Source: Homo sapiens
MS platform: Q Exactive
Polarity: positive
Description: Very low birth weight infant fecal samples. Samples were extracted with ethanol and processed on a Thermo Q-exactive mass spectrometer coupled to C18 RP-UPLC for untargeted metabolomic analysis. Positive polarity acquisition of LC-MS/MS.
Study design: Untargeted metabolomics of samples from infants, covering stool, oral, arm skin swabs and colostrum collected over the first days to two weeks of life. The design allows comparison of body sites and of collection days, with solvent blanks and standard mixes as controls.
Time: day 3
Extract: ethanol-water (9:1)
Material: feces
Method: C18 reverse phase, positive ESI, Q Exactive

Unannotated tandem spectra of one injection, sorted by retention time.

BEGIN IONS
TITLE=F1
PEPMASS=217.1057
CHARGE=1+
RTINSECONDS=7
217.105 100
212.954 2
199.098 2
195.018 9
194.944 30
177.007 42
176.974 2
176.934 2
173.082 15
167.023 10
157.026 14
155.070 12
149.012 51
131.002 16
129.070 2
111.044 11
105.034 3
97.065 2
83.049 3
56.965 2
55.055 2
END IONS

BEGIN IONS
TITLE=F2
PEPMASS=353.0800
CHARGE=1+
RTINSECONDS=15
336.067 20
244.079 36
226.952 5
226.069 10
216.923 7
216.025 18
191.077 8
172.034 7
158.964 14
150.014 23
146.019 10
132.987 100
104.992 18
104.008 8
90.977 40
80.948 39
62.982 9
END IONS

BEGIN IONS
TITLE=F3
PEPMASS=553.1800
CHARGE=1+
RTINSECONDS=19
345.114 4
333.100 12
332.095 100
315.085 5
314.085 44
296.074 5
285.092 4
272.074 5
244.068 11
231.035 4
226.072 7
225.072 17
202.056 14
189.025 6
185.047 8
184.046 49
END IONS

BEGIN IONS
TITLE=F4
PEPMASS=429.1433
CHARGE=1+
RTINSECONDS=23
429.137 77
267.084 16
249.028 6
244.080 4
227.072 9
226.069 100
205.047 8
148.037 10
132.102 11
86.097 7
END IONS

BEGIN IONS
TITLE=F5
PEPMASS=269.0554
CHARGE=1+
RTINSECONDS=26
223.049 6
195.018 19
178.011 5
177.007 100
167.023 10
152.057 6
149.012 50
137.046 39
136.062 16
131.002 24
END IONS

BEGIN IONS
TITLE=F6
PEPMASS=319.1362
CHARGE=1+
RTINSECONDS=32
319.136 100
245.034 1
191.023 2
188.055 28
174.039 14
157.050 5
145.050 3
141.055 28
140.068 2
127.039 2
125.023 2
109.029 11
97.029 2
85.029 6
END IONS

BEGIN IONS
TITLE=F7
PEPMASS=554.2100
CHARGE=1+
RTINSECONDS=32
541.649 4
478.178 5
373.437 5
306.089 8
305.085 50
272.111 73
173.044 100
END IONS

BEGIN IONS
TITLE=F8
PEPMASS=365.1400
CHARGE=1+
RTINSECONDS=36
365.137 100
312.211 2
310.833 2
168.067 5
159.065 3
103.039 15
64.075 2
END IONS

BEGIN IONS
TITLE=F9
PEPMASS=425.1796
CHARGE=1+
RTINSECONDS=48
425.179 100
399.976 5
307.738 5
162.976 5
140.068 13
END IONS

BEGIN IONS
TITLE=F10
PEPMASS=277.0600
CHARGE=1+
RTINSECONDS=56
277.060 48
259.115 36
248.035 6
235.169 19
235.058 12
221.034 42
218.024 6
209.078 5
204.027 5
203.023 100
192.911 5
185.012 32
END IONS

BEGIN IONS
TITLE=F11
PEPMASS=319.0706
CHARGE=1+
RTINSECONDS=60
319.070 7
263.043 6
259.116 47
245.033 100
228.025 7
227.023 50
166.855 4
162.157 5
145.086 5
123.116 4
89.024 8
END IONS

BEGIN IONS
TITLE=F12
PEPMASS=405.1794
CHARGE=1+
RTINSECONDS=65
359.175 8
341.167 5
313.059 34
295.048 24
263.080 5
246.074 5
245.070 100
227.058 6
217.075 45
199.064 33
149.013 17
140.069 7
END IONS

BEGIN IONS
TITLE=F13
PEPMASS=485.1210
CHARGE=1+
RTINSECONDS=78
485.118 22
438.036 5
397.107 14
298.060 26
280.050 6
254.070 46
237.062 5
236.060 100
225.045 11
218.049 5
207.034 36
184.170 6
140.068 12
136.076 4
116.002 5
102.092 6
END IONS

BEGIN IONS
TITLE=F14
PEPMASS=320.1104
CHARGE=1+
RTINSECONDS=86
320.110 100
303.141 39
228.978 2
159.028 3
89.023 2
END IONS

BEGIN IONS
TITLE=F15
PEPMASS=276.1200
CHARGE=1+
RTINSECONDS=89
276.121 100
259.116 5
241.107 5
235.170 9
223.097 4
211.043 9
149.012 15
139.039 14
133.105 5
132.102 64
131.002 5
123.044 7
99.081 4
74.097 5
END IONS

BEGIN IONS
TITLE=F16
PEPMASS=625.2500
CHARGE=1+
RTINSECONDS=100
492.240 4
474.235 23
462.232 15
350.220 4
349.217 23
332.208 11
331.206 37
313.194 5
223.148 5
209.132 6
208.064 4
159.080 4
135.080 14
133.065 4
126.022 100
109.065 4
85.065 4
END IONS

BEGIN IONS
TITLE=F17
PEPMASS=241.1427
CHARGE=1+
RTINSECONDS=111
241.142 100
223.133 25
223.098 9
205.122 14
205.086 8
195.122 7
195.102 9
181.122 7
181.086 15
177.091 13
165.092 11
163.112 9
163.076 10
155.107 12
153.091 7
149.096 6
137.096 7
135.081 10
127.075 10
126.055 14
125.060 8
123.081 13
111.081 24
109.065 12
107.086 8
99.081 8
99.044 42
97.065 14
95.086 8
95.049 17
94.065 6
93.070 7
89.060 9
81.070 7
73.029 8
71.050 11
END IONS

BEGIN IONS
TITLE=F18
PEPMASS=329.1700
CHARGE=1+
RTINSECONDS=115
270.139 15
269.136 100
116.107 11
END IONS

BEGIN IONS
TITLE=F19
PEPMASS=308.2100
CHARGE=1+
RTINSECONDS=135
291.195 55
291.157 43
287.106 44
249.112 36
223.132 38
205.123 46
181.123 51
179.107 33
165.091 35
163.112 52
153.091 34
151.112 32
149.096 39
145.102 39
137.096 44
135.081 53
133.101 53
127.112 33
127.075 34
125.096 50
125.060 33
123.081 67
121.101 32
119.086 39
111.081 37
109.102 46
109.065 100
107.086 60
99.044 97
97.065 39
95.086 54
95.049 45
93.070 48
85.065 42
81.070 60
71.049 43
END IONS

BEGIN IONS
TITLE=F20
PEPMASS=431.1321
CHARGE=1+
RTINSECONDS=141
431.137 10
413.126 12
412.119 6
262.045 11
261.042 100
243.031 8
234.087 6
133.086 4
103.039 4
89.060 7
END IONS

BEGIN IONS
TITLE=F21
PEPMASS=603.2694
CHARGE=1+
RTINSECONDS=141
416.168 20
415.165 100
263.080 49
246.073 8
245.070 95
227.059 18
85.065 8
END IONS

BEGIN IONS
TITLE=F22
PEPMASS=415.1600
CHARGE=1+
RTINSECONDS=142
415.165 28
382.235 4
264.083 6
263.080 49
246.074 10
245.070 100
227.059 26
220.035 8
133.086 8
109.065 4
99.044 8
89.060 14
END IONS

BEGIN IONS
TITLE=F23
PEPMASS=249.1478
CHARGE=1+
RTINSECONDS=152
249.147 100
231.140 8
231.102 2
213.128 4
207.137 3
191.107 12
189.128 6
173.096 5
171.117 9
163.112 4
161.096 6
151.076 4
147.117 4
145.101 8
135.117 2
135.080 4
133.101 2
131.086 5
125.090 5
124.087 6
123.080 5
121.101 4
121.065 4
119.085 5
109.065 5
107.086 6
105.070 6
99.044 7
97.065 5
95.086 7
95.049 6
93.070 6
83.049 4
81.070 6
71.050 5
67.055 4
END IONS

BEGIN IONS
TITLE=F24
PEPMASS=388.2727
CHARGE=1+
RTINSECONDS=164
371.261 50
353.247 100
335.230 42
325.201 43
307.242 89
307.190 48
199.148 42
175.097 49
167.107 49
153.091 38
149.096 49
147.117 54
145.101 63
135.081 42
133.101 42
133.086 35
125.096 76
123.081 59
121.101 52
119.086 44
111.081 75
109.101 40
109.065 45
107.086 74
105.070 35
99.044 69
95.086 79
93.070 61
89.060 62
85.065 39
83.086 90
83.049 54
81.070 69
71.050 38
59.061 37
55.055 36
END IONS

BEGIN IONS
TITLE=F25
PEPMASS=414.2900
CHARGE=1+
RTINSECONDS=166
239.127 39
217.142 41
211.133 67
209.117 81
197.079 99
183.102 39
163.112 41
155.107 43
153.091 83
151.076 39
149.096 41
147.117 42
143.107 46
137.096 39
135.081 51
133.101 42
127.112 41
127.075 54
125.096 100
125.060 38
123.081 44
121.101 40
119.085 40
111.081 47
109.101 56
109.065 45
107.086 75
99.044 90
97.101 43
97.065 37
95.086 62
93.070 59
89.060 62
85.065 42
81.070 59
71.050 43
END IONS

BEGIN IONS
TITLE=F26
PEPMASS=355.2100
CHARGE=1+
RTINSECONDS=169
355.209 100
303.159 28
189.112 28
175.097 29
167.107 28
167.071 33
159.117 34
153.128 60
153.091 31
149.096 41
139.076 30
135.117 58
135.081 33
133.101 32
125.096 71
123.081 34
121.102 33
119.086 31
111.081 53
109.102 31
109.065 27
107.086 64
105.070 29
99.044 43
97.101 40
97.065 31
95.086 43
95.049 34
93.070 65
83.086 63
81.070 57
79.055 35
69.070 31
67.055 37
59.050 28
55.055 28
END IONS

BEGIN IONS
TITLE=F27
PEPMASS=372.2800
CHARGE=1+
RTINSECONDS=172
355.263 77
319.191 60
309.205 70
291.195 81
273.185 53
189.112 44
168.138 57
167.107 51
165.091 43
159.117 44
155.107 57
149.097 52
149.060 63
147.117 59
145.102 46
135.081 46
133.101 57
125.096 100
123.081 68
121.101 66
119.086 59
111.081 67
109.101 67
109.065 72
107.086 81
99.044 96
97.101 54
97.065 61
95.086 84
93.070 80
89.060 68
83.086 70
83.050 46
81.070 84
67.055 46
55.055 42
END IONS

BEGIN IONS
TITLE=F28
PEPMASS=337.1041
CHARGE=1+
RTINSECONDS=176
337.105 100
319.191 7
319.154 4
211.094 5
209.118 5
191.107 5
167.106 4
165.091 4
159.117 4
153.091 6
149.096 6
147.117 4
137.096 4
135.117 7
135.081 5
133.101 5
125.096 7
123.081 7
121.101 5
119.086 5
111.080 5
109.101 6
109.065 6
107.086 12
105.070 5
105.034 5
99.044 8
95.086 10
93.070 9
85.065 5
85.029 11
81.070 8
71.049 5
69.070 5
67.055 5
55.055 4
END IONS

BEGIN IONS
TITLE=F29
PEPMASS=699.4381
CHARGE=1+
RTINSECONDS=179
388.209 5
387.206 33
370.197 17
369.194 100
353.231 8
351.185 10
333.174 8
269.106 11
247.086 5
229.075 15
END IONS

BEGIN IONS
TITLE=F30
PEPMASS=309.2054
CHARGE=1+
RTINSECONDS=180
309.204 70
292.198 24
291.195 100
273.185 37
223.133 53
205.123 63
193.122 26
179.107 22
175.112 18
173.081 16
163.112 25
151.112 26
137.096 20
135.081 18
133.101 22
127.112 26
125.096 27
123.081 29
121.101 16
119.086 23
109.065 24
107.086 26
105.070 17
99.081 32
99.044 51
97.101 17
95.086 29
95.049 18
93.070 31
85.065 19
81.070 30
71.086 24
71.050 17
67.055 20
59.050 24
57.034 27
END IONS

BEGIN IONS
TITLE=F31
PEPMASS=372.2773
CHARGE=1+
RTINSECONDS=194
337.201 33
319.190 40
301.179 50
291.195 87
155.107 32
151.112 40
149.097 34
139.076 35
137.096 36
133.101 54
133.086 36
131.085 34
125.096 100
123.117 35
123.080 46
121.101 54
119.086 41
111.081 53
109.101 96
107.086 72
105.070 34
99.081 49
99.044 35
97.101 62
97.065 46
95.086 89
95.049 36
93.070 65
89.060 69
83.086 53
81.070 87
79.054 48
71.086 50
69.070 43
67.055 94
55.055 36
END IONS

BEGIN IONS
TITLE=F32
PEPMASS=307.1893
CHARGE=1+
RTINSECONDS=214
307.188 100
290.183 12
289.180 43
271.169 7
261.185 13
243.174 9
215.143 7
189.112 9
179.107 7
151.075 5
149.096 6
137.096 7
135.081 7
133.101 5
131.086 6
125.096 12
119.086 7
111.044 5
109.101 8
107.086 8
107.049 6
105.070 6
99.081 7
97.101 11
95.086 9
93.070 7
83.086 7
83.049 6
81.070 9
79.055 6
73.065 13
71.086 6
69.070 7
67.055 9
57.070 7
55.055 9
END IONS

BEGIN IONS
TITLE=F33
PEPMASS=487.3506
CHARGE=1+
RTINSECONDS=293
470.335 35
469.332 100
441.336 4
424.329 7
423.326 23
381.317 5
315.181 7
285.185 5
165.091 4
137.131 6
133.084 4
121.063 6
95.084 7
89.058 7
END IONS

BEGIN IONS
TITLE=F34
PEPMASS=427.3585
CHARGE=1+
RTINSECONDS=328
427.362 78
409.345 18
191.107 18
175.149 17
173.133 18
173.096 10
161.133 21
159.117 16
155.071 21
153.092 10
149.133 22
147.117 35
145.101 9
137.133 27
135.117 26
133.102 31
123.117 36
121.102 44
119.086 22
111.117 10
110.105 20
109.101 68
109.065 24
107.086 39
97.102 43
97.065 23
95.086 100
93.070 24
85.101 26
83.086 51
81.070 67
71.086 33
69.070 51
67.055 22
57.071 48
55.055 18
END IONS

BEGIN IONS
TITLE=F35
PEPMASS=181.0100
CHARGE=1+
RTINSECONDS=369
164.082 4
140.996 19
139.988 92
125.972 5
117.981 5
116.972 100
98.961 8
END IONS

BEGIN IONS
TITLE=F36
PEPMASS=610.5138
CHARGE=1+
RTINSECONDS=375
282.279 12
265.272 17
264.269 100
252.269 9
95.086 4
82.065 5
81.070 4
END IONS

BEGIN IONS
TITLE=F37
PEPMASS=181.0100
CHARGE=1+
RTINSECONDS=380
164.082 5
140.996 18
139.988 96
125.972 5
117.981 4
116.972 100
98.961 10
END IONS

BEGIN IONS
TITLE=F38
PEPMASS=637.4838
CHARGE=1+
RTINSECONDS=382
412.366 26
411.363 100
264.268 5
81.070 12
END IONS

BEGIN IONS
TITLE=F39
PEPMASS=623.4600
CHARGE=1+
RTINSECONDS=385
623.462 18
606.620 12
284.295 9
212.097 11
211.094 100
183.101 5
109.101 4
81.070 4
59.050 4
END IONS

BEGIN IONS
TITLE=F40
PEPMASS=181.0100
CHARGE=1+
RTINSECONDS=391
164.082 7
140.996 18
140.082 6
139.988 93
139.098 6
138.103 8
125.972 5
116.972 100
98.961 10
57.935 4
END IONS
